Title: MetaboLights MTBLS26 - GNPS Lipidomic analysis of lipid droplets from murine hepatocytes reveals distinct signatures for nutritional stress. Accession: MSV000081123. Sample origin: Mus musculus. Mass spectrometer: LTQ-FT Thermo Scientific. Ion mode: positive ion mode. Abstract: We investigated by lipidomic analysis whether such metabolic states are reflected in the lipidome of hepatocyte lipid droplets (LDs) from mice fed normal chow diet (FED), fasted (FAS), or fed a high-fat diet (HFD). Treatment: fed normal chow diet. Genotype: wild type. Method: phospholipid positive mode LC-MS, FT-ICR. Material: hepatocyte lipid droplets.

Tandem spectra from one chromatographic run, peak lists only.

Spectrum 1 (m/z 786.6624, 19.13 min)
mass/charge	Rel. Int.
201.193	4
203.082	2
269.168	6
287.164	9
288.158	7
293.182	6
294.307	5
311.184	7
312.253	6
313.258	3
437.341	2
438.330	8
439.333	37
440.299	36
441.349	4
462.272	3
463.334	42
464.314	60
465.311	9
466.458	4
487.318	5
488.320	10
490.490	3
511.315	4
512.372	8
513.305	3
514.346	4
549.470	2
550.572	3
623.460	9
624.438	42
625.438	4
750.495	9
768.463	100
769.403	17

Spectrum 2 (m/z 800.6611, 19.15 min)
mass/charge	Rel. Int.
302.273	7
322.364	6
334.406	18
398.329	16
433.273	7
439.364	5
501.273	6
513.582	17
514.455	7
515.538	28
516.467	21
517.311	53
518.482	56
543.379	100
544.198	34
591.597	13
646.771	13
649.636	5
655.539	19
663.804	28
664.875	37
749.727	8
755.873	15
781.966	42

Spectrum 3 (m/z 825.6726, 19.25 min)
mass/charge	Rel. Int.
249.228	5
428.267	9
471.496	5
492.410	6
514.553	13
525.396	17
532.873	6
541.323	7
542.412	40
543.366	14
544.279	27
551.507	100
552.512	15
560.500	7
565.315	5
598.764	5
599.506	6
601.579	18
602.502	7
688.807	13
731.881	17
732.640	8
739.405	5
740.637	11
756.948	11
763.719	10
764.766	7
765.632	55
766.581	14
769.601	7
779.864	5
781.412	5
790.076	19
806.591	5
807.707	23
808.400	5

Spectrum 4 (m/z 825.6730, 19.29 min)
mass/charge	Rel. Int.
321.280	9
383.135	4
456.224	4
475.363	9
491.324	5
493.762	6
513.679	7
516.364	9
519.221	4
525.363	9
541.834	15
542.502	24
543.452	17
544.226	5
551.488	100
552.543	7
553.735	8
569.501	4
571.454	8
579.458	14
602.596	4
688.534	8
689.128	5
731.421	10
740.591	4
754.586	5
761.450	13
763.897	10
765.530	39
766.774	20
767.631	8
790.408	5
790.954	8
806.729	10
807.571	41
808.385	26

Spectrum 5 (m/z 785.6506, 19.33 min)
mass/charge	Rel. Int.
201.110	6
203.166	4
227.193	2
269.217	10
285.304	3
287.168	14
293.211	6
311.188	10
313.192	3
337.207	4
437.317	4
439.289	53
440.310	6
461.304	3
463.284	100
464.333	13
465.330	8
485.317	3
487.324	15
488.320	3
489.330	3
511.238	8
513.351	3
549.370	5
623.407	45
624.418	9
749.540	11
750.547	2
767.522	85
768.531	17

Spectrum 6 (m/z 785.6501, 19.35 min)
mass/charge	Rel. Int.
201.116	6
203.163	3
227.052	2
269.179	8
287.178	16
293.228	6
311.202	10
313.193	3
337.247	4
437.283	3
439.319	47
440.304	6
461.298	3
463.299	100
464.280	13
465.330	7
487.301	14
488.253	2
489.322	2
511.292	8
513.403	2
549.399	4
623.470	45
624.478	8
749.555	8
750.605	2
767.466	73
768.477	21

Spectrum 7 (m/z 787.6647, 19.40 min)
mass/charge	Rel. Int.
201.171	6
203.215	3
269.259	4
270.323	4
287.178	8
288.134	9
289.311	3
294.332	3
311.163	4
349.237	3
351.225	3
437.324	4
439.304	15
440.339	23
441.361	18
459.275	7
461.328	5
463.293	24
464.326	54
465.321	46
466.306	6
467.425	3
487.357	5
488.324	7
489.359	10
512.392	4
513.452	3
531.387	9
533.363	12
623.497	3
624.474	14
625.406	36
643.426	19
751.523	11
769.473	100
770.436	4

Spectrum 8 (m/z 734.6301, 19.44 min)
mass/charge	Rel. Int.
201.079	2
437.283	35
439.333	4
461.256	5
463.272	70
465.371	4
573.408	100
699.524	9
716.910	2
717.465	45

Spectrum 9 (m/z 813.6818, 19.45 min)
mass/charge	Rel. Int.
287.237	3
293.186	3
294.281	2
312.229	2
313.298	3
351.114	15
463.359	21
464.324	7
465.323	20
466.368	22
467.458	13
485.278	56
487.444	5
490.363	4
491.426	2
509.369	53
511.131	4
513.381	2
514.375	5
515.304	6
531.276	3
533.288	55
647.418	6
650.474	7
651.448	20
669.400	100
744.857	2
777.474	3
795.532	43
796.544	3

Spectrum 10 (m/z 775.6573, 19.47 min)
mass/charge	Rel. Int.
351.213	47
425.365	10
439.219	2
447.333	46
476.460	7
491.230	4
511.246	5
514.626	4
519.221	27
533.291	100
571.542	2
581.675	5
609.455	8
614.383	5
631.397	97
638.409	3
639.011	3
645.407	17
706.807	5
719.727	3
756.503	3
757.473	14
757.978	4
758.741	5

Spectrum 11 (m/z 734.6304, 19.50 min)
mass/charge	Rel. Int.
201.091	2
437.293	40
439.341	4
461.294	5
463.312	68
465.346	6
573.406	100
699.477	10
717.414	50
717.943	3

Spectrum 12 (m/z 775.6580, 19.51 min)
mass/charge	Rel. Int.
351.229	53
425.349	20
437.237	2
447.330	38
511.507	8
519.465	20
533.274	99
573.185	5
604.506	3
609.431	11
631.408	100
645.452	12
706.785	16
707.470	8
719.533	4
757.362	4

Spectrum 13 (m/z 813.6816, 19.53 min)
mass/charge	Rel. Int.
201.159	4
228.238	5
296.273	3
311.250	7
312.294	12
313.257	13
349.329	9
351.158	13
411.379	3
453.278	3
463.403	22
464.454	13
465.118	27
465.660	7
466.437	30
467.382	23
485.271	42
487.243	16
490.499	4
509.305	63
511.331	6
512.148	10
514.574	8
515.376	11
531.334	6
533.353	40
556.492	3
577.502	4
647.455	3
650.600	16
651.453	29
669.498	100
752.602	3
794.645	4
795.500	67
796.687	17

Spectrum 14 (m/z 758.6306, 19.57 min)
mass/charge	Rel. Int.
201.076	8
203.168	4
259.185	3
267.145	7
269.167	14
285.205	10
287.188	27
311.287	4
313.303	2
437.271	100
439.293	35
461.363	2
463.269	6
465.366	3
485.269	7
487.295	22
597.392	35
723.476	6
741.437	55

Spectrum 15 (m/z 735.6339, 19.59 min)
mass/charge	Rel. Int.
201.110	3
261.138	3
263.193	3
435.383	2
437.294	44
438.295	17
439.321	5
440.332	3
461.306	7
462.337	3
463.297	75
464.320	31
465.293	5
466.344	2
573.427	100
574.439	62
699.412	8
700.433	8
717.488	44
718.494	35

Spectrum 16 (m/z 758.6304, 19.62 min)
mass/charge	Rel. Int.
199.099	2
201.138	9
203.177	4
259.186	2
267.196	9
269.181	14
285.166	12
287.165	24
311.275	4
313.310	3
437.281	100
439.306	48
463.275	3
465.290	3
485.278	10
487.265	21
597.406	33
723.564	6
740.893	3
741.455	52

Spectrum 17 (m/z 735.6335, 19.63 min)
mass/charge	Rel. Int.
201.142	3
261.214	3
263.175	2
435.279	2
437.311	45
438.307	24
439.339	6
440.346	4
461.297	7
462.262	5
463.308	83
464.314	50
465.359	6
466.334	3
573.455	100
574.420	95
699.551	7
700.508	10
717.379	32
718.396	63

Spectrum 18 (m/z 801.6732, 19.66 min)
mass/charge	Rel. Int.
225.091	2
351.336	18
429.000	2
436.319	4
451.382	16
473.403	25
511.414	5
519.508	4
531.364	2
533.315	63
545.327	23
635.807	9
657.512	100
671.674	8
732.908	7

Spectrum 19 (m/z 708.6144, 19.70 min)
mass/charge	Rel. Int.
263.165	6
409.258	5
411.277	65
435.286	7
437.294	54
439.411	2
463.274	75
465.346	12
491.291	4
519.450	3
546.850	3
547.393	100
575.373	4
673.623	2
691.392	18

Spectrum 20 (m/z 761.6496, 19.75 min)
mass/charge	Rel. Int.
261.147	2
287.138	2
439.323	7
440.329	2
461.340	6
463.309	52
464.326	15
465.328	9
466.457	3
599.436	53
600.450	26
725.549	7
726.506	4
743.500	100
744.528	54

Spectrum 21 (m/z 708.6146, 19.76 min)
mass/charge	Rel. Int.
245.193	2
263.168	6
409.257	5
411.290	66
435.252	7
437.302	49
439.419	4
463.301	72
465.314	13
491.377	2
519.406	3
547.383	100
575.450	5
673.435	2
691.307	13

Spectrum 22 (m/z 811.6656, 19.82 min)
mass/charge	Rel. Int.
201.095	3
227.118	3
265.198	3
293.187	13
311.199	21
313.243	2
339.176	3
463.246	11
465.291	100
466.285	12
489.299	4
511.269	14
513.387	3
649.386	21
650.435	4
775.586	2
793.476	30
794.408	11

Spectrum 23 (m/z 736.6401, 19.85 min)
mass/charge	Rel. Int.
201.071	3
261.179	3
262.149	3
437.308	21
438.296	34
439.295	21
440.303	9
441.317	3
461.341	3
462.336	9
463.340	39
464.300	62
465.315	25
466.403	5
467.317	3
573.444	21
574.451	100
575.447	62
700.483	8
701.491	9
718.481	50
719.495	36

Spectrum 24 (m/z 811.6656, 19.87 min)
mass/charge	Rel. Int.
201.086	3
227.142	2
265.281	2
269.232	2
293.194	11
311.178	18
339.224	2
463.334	10
465.319	100
466.345	11
489.319	4
511.275	13
512.250	2
649.472	19
650.478	3
775.613	2
793.506	30
794.557	6

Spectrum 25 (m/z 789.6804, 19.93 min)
mass/charge	Rel. Int.
351.135	34
439.297	16
440.342	5
441.367	9
442.337	6
443.374	3
461.255	42
464.435	3
466.398	4
467.374	2
485.318	3
511.292	8
533.246	100
623.376	10
626.555	4
627.461	7
644.860	2
645.385	100
753.609	3
771.477	29

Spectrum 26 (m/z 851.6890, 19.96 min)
mass/charge	Rel. Int.
255.141	8
329.409	9
367.225	7
373.321	7
417.160	23
429.493	12
439.341	21
445.218	9
465.316	7
487.691	8
497.451	21
521.870	8
523.597	9
541.273	4
565.485	9
569.682	6
571.603	36
573.600	20
575.379	23
577.858	9
595.428	50
597.510	100
599.863	7
627.688	7
683.571	17
707.589	11
739.499	7
767.727	4
781.589	7
783.958	6
789.768	10
791.913	43
792.656	28
833.284	77
833.952	30
834.869	7

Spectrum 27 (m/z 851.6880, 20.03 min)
mass/charge	Rel. Int.
283.315	6
343.132	8
353.328	6
357.130	8
425.273	3
427.364	3
439.310	17
475.414	6
483.455	4
485.042	6
491.450	15
497.455	4
521.505	15
523.494	8
539.315	15
541.498	6
557.636	4
569.578	22
577.319	25
577.864	5
583.327	6
585.465	16
595.382	74
597.562	100
599.412	7
615.535	13
623.397	16
645.593	5
657.682	9
699.769	7
753.642	12
783.410	6
792.529	14
805.455	3
833.516	44
834.444	10

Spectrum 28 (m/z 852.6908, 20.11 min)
mass/charge	Rel. Int.
323.361	13
325.052	8
337.364	3
408.310	10
435.346	18
440.364	4
449.182	5
461.091	3
471.500	7
478.364	5
482.412	9
500.455	4
535.273	4
540.859	10
552.138	17
570.440	26
574.818	4
575.364	4
578.364	5
579.446	19
580.734	13
595.325	42
596.354	29
597.275	16
598.502	49
614.495	9
615.636	3
651.545	4
698.442	21
739.689	10
754.872	9
768.636	4
794.727	3
817.505	11
822.909	3
834.612	100

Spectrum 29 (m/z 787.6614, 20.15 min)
mass/charge	Rel. Int.
201.181	4
203.252	2
269.171	5
287.188	9
293.217	5
294.246	6
295.320	5
311.175	9
312.204	11
313.161	11
314.231	3
339.169	2
439.313	34
440.335	61
441.305	36
442.314	2
463.287	15
464.356	3
465.321	36
466.415	4
487.337	7
489.370	12
490.333	2
491.352	4
511.316	2
512.295	8
513.294	15
514.291	2
597.410	3
624.488	7
625.457	49
626.424	8
751.557	8
752.523	2
769.508	100
770.547	23

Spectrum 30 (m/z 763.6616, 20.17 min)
mass/charge	Rel. Int.
201.247	2
203.249	2
263.154	2
269.223	3
270.306	7
271.283	2
287.227	7
288.164	10
289.186	6
439.338	10
440.317	28
441.354	30
442.448	9
462.280	3
463.342	22
464.316	33
465.310	39
466.307	22
467.411	5
488.258	4
489.411	7
490.269	3
599.437	2
600.500	14
601.470	48
602.491	58
727.480	4
728.630	12
745.529	59
746.474	100

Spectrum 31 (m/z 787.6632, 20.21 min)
mass/charge	Rel. Int.
201.128	4
203.159	2
269.184	6
287.197	10
293.231	4
294.229	4
295.202	5
311.213	5
312.199	7
313.205	9
339.223	2
439.294	24
440.320	35
441.310	27
463.283	14
465.322	46
466.327	2
487.305	9
489.303	9
491.359	3
512.343	5
513.325	14
597.419	3
624.433	3
625.442	47
626.477	5
751.539	8
769.488	100
770.471	13

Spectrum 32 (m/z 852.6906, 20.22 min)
mass/charge	Rel. Int.
289.273	5
293.230	12
299.364	5
397.317	14
438.041	14
448.678	11
450.045	31
452.455	7
491.727	6
495.455	5
497.324	14
502.323	13
508.580	35
523.182	6
569.499	61
570.678	19
572.236	13
578.435	54
580.818	6
595.831	29
596.619	54
597.501	28
598.513	75
615.727	6
629.455	7
716.676	45
739.817	24
834.841	100

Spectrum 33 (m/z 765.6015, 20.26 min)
mass/charge	Rel. Int.
313.248	6
327.153	8
439.313	10
441.333	4
442.380	4
443.413	2
461.250	30
463.286	8
464.250	5
465.324	8
466.358	5
467.297	5
483.255	4
485.268	29
487.287	8
491.438	2
509.254	83
599.364	11
602.450	5
603.471	15
621.357	100
747.435	19

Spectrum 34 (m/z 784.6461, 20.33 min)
mass/charge	Rel. Int.
201.120	2
227.248	3
293.194	13
311.130	19
313.201	4
439.280	100
511.293	17
623.425	15
767.457	21

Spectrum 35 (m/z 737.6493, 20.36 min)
mass/charge	Rel. Int.
201.057	2
245.172	2
263.187	8
264.165	3
313.223	3
319.206	2
437.262	8
438.345	5
439.303	83
440.309	49
463.294	100
464.299	66
465.304	12
466.312	8
574.943	3
575.468	87
576.446	83
702.508	2
719.462	8
720.452	9

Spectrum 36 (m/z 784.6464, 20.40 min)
mass/charge	Rel. Int.
201.128	2
227.117	4
269.190	2
293.165	13
311.168	19
313.183	4
367.227	2
438.767	2
439.292	100
511.292	15
623.423	16
767.500	19

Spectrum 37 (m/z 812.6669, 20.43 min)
mass/charge	Rel. Int.
201.122	3
269.244	2
287.204	3
293.180	8
294.203	4
295.320	3
297.192	3
311.171	11
312.221	6
313.178	6
315.295	3
339.218	4
369.331	2
439.389	2
463.338	20
465.313	45
466.329	42
467.339	19
491.333	18
511.381	5
512.348	6
513.331	11
515.324	12
517.257	4
541.297	2
597.409	4
623.463	4
650.437	10
651.421	40
777.617	8
794.427	14
795.454	100

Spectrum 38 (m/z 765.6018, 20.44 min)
mass/charge	Rel. Int.
201.104	4
288.169	3
289.156	2
313.198	10
327.166	13
439.286	15
440.359	4
441.323	5
442.314	5
443.448	3
461.290	45
463.255	4
464.303	10
465.332	13
466.335	8
467.415	8
487.307	6
490.364	3
491.284	2
509.275	100
599.414	8
601.473	3
602.503	13
603.454	26
620.866	2
621.413	100
729.548	4
747.484	23

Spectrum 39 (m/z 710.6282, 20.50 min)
mass/charge	Rel. Int.
411.308	14
437.315	81
439.305	48
465.290	24
549.390	100
693.396	14

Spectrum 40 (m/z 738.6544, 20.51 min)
mass/charge	Rel. Int.
263.146	5
264.165	6
313.254	2
437.325	3
438.329	7
439.313	45
440.318	73
441.323	29
463.288	43
464.307	100
465.314	49
466.351	11
467.393	6
575.452	23
576.475	99
577.429	70
720.400	9
721.448	8
